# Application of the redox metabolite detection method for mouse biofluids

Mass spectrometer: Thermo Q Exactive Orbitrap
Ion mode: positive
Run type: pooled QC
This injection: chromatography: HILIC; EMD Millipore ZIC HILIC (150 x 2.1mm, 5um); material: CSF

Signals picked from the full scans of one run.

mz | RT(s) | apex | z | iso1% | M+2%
318.950 | 384 | 1.0e5 | - | - | -
384.978 | 384 | 6.7e4 | - | - | -
205.137 | 384 | 2.4e4 | - | - | -
123.080 | 384 | 2.2e4 | - | - | -
158.190 | 384 | 2.0e4 | - | - | -
189.039 | 385 | 9.5e4 | - | - | -
186.944 | 385 | 3.0e4 | - | - | -
148.988 | 385 | 2.4e4 | - | - | -
329.159 | 385 | 2.0e4 | - | - | -
256.092 | 387 | 7.1e4 | - | - | -
74.060 | 387 | 3.1e4 | - | - | -
168.149 | 387 | 2.6e4 | - | - | -
121.101 | 387 | 2.4e4 | - | - | -
121.040 | 388 | 6.7e4 | - | - | -
232.081 | 388 | 3.0e4 | - | - | -
239.128 | 388 | 2.8e4 | - | - | -
256.175 | 388 | 2.7e4 | - | - | -
168.138 | 388 | 2.4e4 | - | - | -
120.044 | 388 | 1.9e4 | - | - | -
169.170 | 390 | 4.1e4 | - | - | -
496.420 | 390 | 2.6e4 | - | - | -
183.102 | 390 | 2.5e4 | - | - | -
538.004 | 391 | 4.0e4 | - | - | -
214.071 | 391 | 2.9e4 | - | - | -
354.124 | 391 | 2.4e4 | - | - | -
189.123 | 391 | 1.8e4 | - | - | -
199.063 | 393 | 3.9e4 | - | - | -
487.178 | 393 | 3.5e4 | - | - | -
184.108 | 393 | 3.2e4 | - | - | -
600.467 | 393 | 2.1e4 | - | - | -
266.074 | 394 | 7.6e4 | - | - | -
125.096 | 394 | 3.1e4 | - | - | -
236.113 | 394 | 2.5e4 | - | - | -
222.097 | 396 | 6.7e4 | - | - | -
334.338 | 396 | 3.1e4 | - | - | -
284.331 | 396 | 2.8e4 | - | - | -
193.002 | 396 | 2.7e4 | - | - | -
278.268 | 396 | 2.4e4 | - | - | -
118.065 | 396 | 2.2e4 | - | - | -
169.086 | 396 | 1.9e4 | - | - | -
160.120 | 396 | 1.8e4 | - | - | -
155.154 | 397 | 5.1e4 | - | - | -
214.191 | 399 | 3.8e4 | - | - | -
433.108 | 399 | 3.2e4 | - | - | -
469.017 | 399 | 3.1e4 | - | - | -
539.163 | 399 | 2.3e4 | - | - | -
180.110 | 399 | 1.7e4 | - | - | -
245.160 | 400 | 5.4e4 | - | - | -
340.971 | 400 | 4.7e4 | - | - | -
287.221 | 400 | 3.7e4 | - | - | -
143.040 | 400 | 2.9e4 | - | - | -
200.017 | 400 | 2.1e4 | - | - | -
418.948 | 400 | 2.1e4 | - | - | -
877.802 | 402 | 3.5e4 | - | - | -
195.061 | 402 | 3.0e4 | - | - | -
404.235 | 402 | 2.9e4 | - | - | -
224.185 | 402 | 2.7e4 | - | - | -
217.107 | 402 | 2.3e4 | - | - | -
224.113 | 403 | 1.1e5 | - | - | -
321.093 | 403 | 2.5e4 | - | - | -
128.071 | 403 | 2.4e4 | - | - | -
168.150 | 403 | 2.3e4 | - | - | -
473.102 | 403 | 2.0e4 | - | - | -
207.017 | 403 | 1.8e4 | - | - | -
157.061 | 405 | 9.6e4 | - | - | -
267.058 | 405 | 4.9e4 | - | - | -
194.048 | 405 | 4.2e4 | - | - | -
190.972 | 405 | 3.9e4 | - | - | -
122.060 | 405 | 3.1e4 | - | - | -
205.118 | 405 | 2.9e4 | - | - | -
223.063 | 405 | 2.7e4 | - | - | -
448.350 | 405 | 2.6e4 | - | - | -
193.159 | 405 | 2.5e4 | - | - | -
367.143 | 406 | 7.5e4 | - | - | -
144.987 | 406 | 4.9e4 | - | - | -
466.980 | 406 | 2.8e4 | - | - | -
278.268 | 406 | 2.8e4 | - | - | -
185.117 | 406 | 2.4e4 | - | - | -
168.065 | 406 | 2.4e4 | - | - | -
189.123 | 406 | 2.2e4 | - | - | -
279.180 | 406 | 2.2e4 | - | - | -
665.015 | 408 | 3.9e4 | - | - | -
358.980 | 409 | 6.0e4 | - | - | -
230.140 | 409 | 5.6e4 | - | - | -
220.182 | 409 | 2.8e4 | - | - | -
144.175 | 409 | 2.6e4 | - | - | -
197.154 | 409 | 2.2e4 | - | - | -
155.118 | 411 | 7.7e4 | - | - | -
393.286 | 411 | 7.1e4 | - | - | -
148.097 | 411 | 6.8e4 | - | - | -
166.107 | 411 | 5.7e4 | - | - | -
127.087 | 411 | 5.7e4 | - | - | -
152.057 | 411 | 5.5e4 | - | - | -
224.083 | 411 | 5.4e4 | - | - | -
303.082 | 411 | 4.9e4 | - | - | -
614.482 | 411 | 4.8e4 | - | - | -
157.170 | 411 | 4.5e4 | - | - | -
127.050 | 411 | 3.8e4 | - | - | -
300.201 | 411 | 3.7e4 | - | - | -
207.062 | 411 | 3.2e4 | - | - | -
332.999 | 411 | 2.8e4 | - | - | -
240.180 | 411 | 2.5e4 | - | - | -
510.311 | 411 | 2.4e4 | - | - | -
874.783 | 411 | 2.4e4 | - | - | -
245.077 | 411 | 2.2e4 | - | - | -
141.139 | 411 | 2.0e4 | - | - | -
435.300 | 412 | 6.7e4 | - | - | -
186.076 | 412 | 4.8e4 | - | - | -
387.103 | 412 | 3.9e4 | - | - | -
220.178 | 412 | 3.0e4 | - | - | -
193.122 | 412 | 2.9e4 | - | - | -
168.138 | 412 | 2.9e4 | - | - | -
268.190 | 412 | 2.6e4 | - | - | -
175.112 | 412 | 2.1e4 | - | - | -
199.071 | 414 | 7.4e4 | - | - | -
126.055 | 414 | 3.4e4 | - | - | -
341.397 | 414 | 3.0e4 | - | - | -
238.180 | 414 | 2.7e4 | - | - | -
123.080 | 414 | 2.6e4 | - | - | -
180.159 | 414 | 2.2e4 | - | - | -
278.012 | 414 | 2.1e4 | - | - | -
131.085 | 414 | 2.0e4 | - | - | -
182.190 | 415 | 8.0e4 | - | - | -
160.097 | 415 | 3.6e4 | - | - | -
239.064 | 415 | 3.3e4 | - | - | -
127.112 | 415 | 2.4e4 | - | - | -
440.943 | 417 | 8.6e4 | - | - | -
116.107 | 417 | 3.0e4 | - | - | -
218.085 | 417 | 2.9e4 | - | - | -
173.119 | 417 | 2.8e4 | - | - | -
378.357 | 417 | 2.5e4 | - | - | -
405.299 | 417 | 2.5e4 | - | - | -
483.408 | 417 | 2.4e4 | - | - | -
143.118 | 417 | 2.3e4 | - | - | -
130.086 | 418 | 5.3e4 | - | - | -
202.119 | 418 | 3.4e4 | - | - | -
280.150 | 418 | 2.7e4 | - | - | -
234.149 | 418 | 2.6e4 | - | - | -
307.113 | 418 | 2.6e4 | - | - | -
257.075 | 420 | 1.1e5 | - | - | -
144.927 | 420 | 3.0e4 | - | - | -
273.048 | 420 | 2.7e4 | - | - | -
181.122 | 420 | 2.6e4 | - | - | -
380.241 | 421 | 6.0e4 | - | - | -
175.071 | 421 | 5.0e4 | - | - | -
158.045 | 421 | 3.8e4 | - | - | -
493.349 | 421 | 3.5e4 | - | - | -
122.096 | 421 | 3.3e4 | - | - | -
277.179 | 421 | 2.8e4 | - | - | -
195.038 | 421 | 2.8e4 | - | - | -
197.053 | 421 | 2.7e4 | - | - | -
205.137 | 421 | 2.5e4 | - | - | -
370.431 | 421 | 2.4e4 | - | - | -
203.139 | 423 | 1.2e5 | - | - | -
275.087 | 423 | 1.2e5 | - | - | -
244.079 | 423 | 1.0e5 | - | - | -
243.170 | 423 | 9.6e4 | - | - | -
456.162 | 423 | 7.9e4 | - | - | -
196.980 | 423 | 5.9e4 | - | - | -
129.102 | 423 | 5.6e4 | - | - | -
289.273 | 423 | 3.8e4 | - | - | -
277.237 | 423 | 3.3e4 | - | - | -
557.246 | 423 | 3.3e4 | - | - | -
229.199 | 423 | 2.9e4 | - | - | -
145.024 | 423 | 2.9e4 | - | - | -
139.075 | 423 | 2.6e4 | - | - | -
496.420 | 423 | 2.6e4 | - | - | -
319.284 | 423 | 2.3e4 | - | - | -
72.081 | 424 | 9.0e4 | - | - | -
588.446 | 424 | 5.0e4 | - | - | -
334.338 | 424 | 3.1e4 | - | - | -
84.044 | 424 | 2.8e4 | - | - | -
256.175 | 424 | 2.7e4 | - | - | -
79.021 | 424 | 2.2e4 | - | - | -
234.982 | 424 | 1.9e4 | - | - | -
123.097 | 426 | 3.1e4 | - | - | -
340.267 | 426 | 2.9e4 | - | - | -
220.177 | 426 | 2.9e4 | - | - | -
228.050 | 427 | 3.1e4 | - | - | -
177.051 | 429 | 6.1e4 | - | - | -
240.109 | 429 | 5.9e4 | - | - | -
243.965 | 429 | 4.4e4 | - | - | -
197.154 | 429 | 2.9e4 | - | - | -
322.076 | 429 | 2.8e4 | - | - | -
128.071 | 429 | 2.7e4 | - | - | -
231.058 | 429 | 2.6e4 | - | - | -
285.058 | 429 | 2.5e4 | - | - | -
540.446 | 429 | 2.4e4 | - | - | -
261.121 | 430 | 4.3e4 | - | - | -
189.073 | 430 | 3.6e4 | - | - | -
665.465 | 430 | 3.5e4 | - | - | -
211.169 | 430 | 3.4e4 | - | - | -
146.081 | 430 | 3.1e4 | - | - | -
270.315 | 430 | 3.0e4 | - | - | -
444.404 | 430 | 2.8e4 | - | - | -
215.035 | 430 | 2.8e4 | - | - | -
600.467 | 430 | 2.7e4 | - | - | -
196.126 | 430 | 2.4e4 | - | - | -
182.165 | 430 | 2.3e4 | - | - | -
156.987 | 432 | 6.7e4 | - | - | -
